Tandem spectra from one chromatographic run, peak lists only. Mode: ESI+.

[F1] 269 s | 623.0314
> 30 %: m/z 623.032, 558.014, 540.003, 477.984
5–30 %: m/z 541.006, 475.989, 455.980, 415.963, 413.966, 393.961, 351.948, 331.937, 289.923
≤ 5 %: m/z 478.983, 457.978, 395.955, 373.952, 353.946, 269.915

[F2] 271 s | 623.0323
> 30 %: m/z 623.032, 540.003, 477.984
5–30 %: m/z 558.014, 541.006, 475.990, 455.982, 415.964, 413.967, 393.962, 351.947, 331.939, 289.925
≤ 5 %: m/z 559.018, 478.980, 457.979, 353.942, 333.935, 329.943, 291.922, 269.916

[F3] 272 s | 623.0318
> 30 %: m/z 623.032, 558.014, 540.004, 477.984
5–30 %: m/z 541.007, 475.987, 455.980, 415.963, 413.967, 393.960, 351.945, 331.941, 289.925
≤ 5 %: m/z 559.020, 478.983, 457.977, 395.954, 353.944, 329.946

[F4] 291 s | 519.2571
> 30 %: m/z 519.257
5–30 %: m/z 262.959, 186.966, 184.046, 128.912, 104.944

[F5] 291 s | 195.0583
> 30 %: m/z 195.057, 138.026
5–30 %: m/z 150.932, 132.918, 122.999, 110.024, 108.992, 83.008
≤ 5 %: m/z 142.916, 139.028, 136.003, 135.005, 124.003, 111.009, 108.010, 100.894, 80.992

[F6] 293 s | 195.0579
> 30 %: m/z 138.027
5–30 %: m/z 195.058, 150.932, 139.031, 132.916, 122.999, 110.025, 108.992, 100.894
≤ 5 %: m/z 193.058, 155.937, 152.973, 142.913, 136.008, 135.033, 135.006, 96.987, 90.896, 83.007

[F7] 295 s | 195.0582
> 30 %: m/z 138.026
5–30 %: m/z 195.057, 150.931, 139.030, 132.917, 122.999, 110.025
≤ 5 %: m/z 142.916, 135.003, 108.997, 107.001, 100.896, 83.008, 80.991, 70.900

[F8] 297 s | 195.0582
> 30 %: m/z 195.058, 138.027
5–30 %: m/z 150.932, 132.918, 122.998, 110.026, 83.008
≤ 5 %: m/z 142.918, 139.030, 135.000, 131.919, 111.027, 108.993, 107.002, 98.926

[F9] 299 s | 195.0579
> 30 %: m/z 138.026
5–30 %: m/z 195.056, 150.930, 132.917, 122.999, 110.025, 108.993
≤ 5 %: m/z 169.097, 155.939, 154.039, 142.914, 139.028, 111.010, 88.916, 83.006, 68.984

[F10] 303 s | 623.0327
> 30 %: m/z 623.032, 540.002
5–30 %: m/z 558.015, 541.007, 477.984, 475.988, 455.980, 415.964, 413.968, 393.961, 351.946, 331.938
≤ 5 %: m/z 559.020, 457.978, 289.926

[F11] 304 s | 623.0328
> 30 %: m/z 623.032, 558.015, 540.003, 477.985
5–30 %: m/z 541.008, 475.989, 457.977, 455.981, 415.963, 413.968, 393.960, 351.948, 331.941
≤ 5 %: m/z 559.020, 353.942, 291.919, 289.924, 269.917

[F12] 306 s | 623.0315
> 30 %: m/z 623.033, 540.003, 477.984
5–30 %: m/z 558.012, 541.004, 475.988, 457.978, 455.982, 415.963, 413.966, 393.958, 351.949, 331.939, 289.925
≤ 5 %: m/z 559.018, 353.941, 329.941, 291.920, 287.928

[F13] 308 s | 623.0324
> 30 %: m/z 623.032, 558.016, 540.004, 477.984
5–30 %: m/z 541.009, 478.983, 475.990, 457.979, 455.980, 415.965, 413.968, 395.959, 393.960, 351.946, 331.940
≤ 5 %: m/z 494.001, 373.950, 353.945, 329.942, 309.935, 269.918, 204.945

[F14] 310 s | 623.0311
> 30 %: m/z 623.032, 558.016, 540.002, 477.983
5–30 %: m/z 541.006, 475.986, 455.981, 415.962, 413.967, 393.962, 351.946, 331.940
≤ 5 %: m/z 478.982, 457.976, 411.974, 290.906, 289.925

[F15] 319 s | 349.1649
> 30 %: m/z 104.944
5–30 %: m/z 349.166, 186.964, 182.921

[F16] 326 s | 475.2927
> 30 %: m/z 363.159, 307.093, 251.025
5–30 %: m/z 420.235, 364.165, 308.100, 252.030, 228.959, 134.964
≤ 5 %: m/z 473.173, 311.171, 174.983, 147.079

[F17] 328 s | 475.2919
> 30 %: m/z 363.161, 307.094, 251.024
5–30 %: m/z 473.340, 419.228, 364.166, 308.097, 252.029
≤ 5 %: m/z 420.235, 381.158, 365.165, 357.219, 325.106, 271.177, 228.966, 186.964, 107.921, 104.945, 81.016, 80.894

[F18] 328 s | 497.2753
> 30 %: m/z 497.275, 441.211
5–30 %: m/z 442.216, 186.967, 104.944
≤ 5 %: m/z 443.215, 295.130, 211.113, 189.943, 128.911, 107.923

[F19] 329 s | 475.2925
> 30 %: m/z 363.161, 307.093, 251.025
5–30 %: m/z 473.343, 419.227, 364.162, 308.098, 252.029, 174.983
≤ 5 %: m/z 365.169, 309.102, 253.034, 228.959, 209.054, 162.010, 147.080, 128.912, 107.918

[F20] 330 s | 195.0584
> 30 %: m/z 138.026
5–30 %: m/z 195.058, 150.931, 122.999, 110.025, 83.007
≤ 5 %: m/z 142.913, 139.031, 132.919, 80.989

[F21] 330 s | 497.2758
> 30 %: m/z 497.275
5–30 %: m/z 442.218, 441.209
≤ 5 %: m/z 413.265, 309.108, 228.962, 186.964, 128.912, 104.945

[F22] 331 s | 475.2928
> 30 %: m/z 363.160, 307.093, 251.024
5–30 %: m/z 419.226, 364.164, 308.098, 252.026
≤ 5 %: m/z 473.342, 309.102, 269.037, 174.984, 104.942

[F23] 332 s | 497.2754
> 30 %: m/z 497.276
5–30 %: m/z 442.215, 441.211
≤ 5 %: m/z 385.144, 268.977, 186.962, 128.911

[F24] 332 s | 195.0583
> 30 %: m/z 138.026
5–30 %: m/z 195.058, 150.935, 132.917, 123.000, 110.024
≤ 5 %: m/z 107.004, 71.884

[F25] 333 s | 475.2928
> 30 %: m/z 363.160, 307.093, 251.024
5–30 %: m/z 473.327, 419.223, 364.163, 308.098, 252.026
≤ 5 %: m/z 365.168, 253.031, 174.982, 104.945

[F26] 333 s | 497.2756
> 30 %: m/z 497.275
5–30 %: m/z 442.216, 441.208, 104.945
≤ 5 %: m/z 443.218, 417.294, 413.267, 309.095, 268.978, 247.018, 186.961, 128.912, 118.927, 109.018

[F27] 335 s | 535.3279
> 30 %: m/z 497.276, 363.160, 307.094
5–30 %: m/z 498.277, 441.212, 420.231, 419.228, 364.163, 308.095, 251.024
≤ 5 %: m/z 475.285, 365.166, 252.032, 120.945

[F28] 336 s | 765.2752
> 30 %: m/z 520.261, 519.259
5–30 %: m/z 684.276, 683.270, 521.265
≤ 5 %: m/z 685.274, 601.254, 352.969, 228.957, 186.963, 128.911

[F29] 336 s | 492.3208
> 30 %: m/z 441.210, 419.228, 364.163, 363.160, 307.094, 251.023
5–30 %: m/z 475.287, 420.234, 308.097, 186.962, 104.945
≤ 5 %: m/z 476.299, 381.172, 289.122, 184.860, 176.034

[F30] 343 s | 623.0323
> 30 %: m/z 623.032, 558.014, 540.003
5–30 %: m/z 541.006, 477.983, 475.987, 457.974, 455.979, 415.964, 413.969, 393.959, 331.940, 289.923
≤ 5 %: m/z 478.984, 395.957, 351.948, 329.944

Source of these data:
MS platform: impact HD
Run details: run type: medium control; medium: diluted BHI; time: 48 h; treatment: coffee extract; setting: anaerobic; extract: 50% methanol-water
Dataset: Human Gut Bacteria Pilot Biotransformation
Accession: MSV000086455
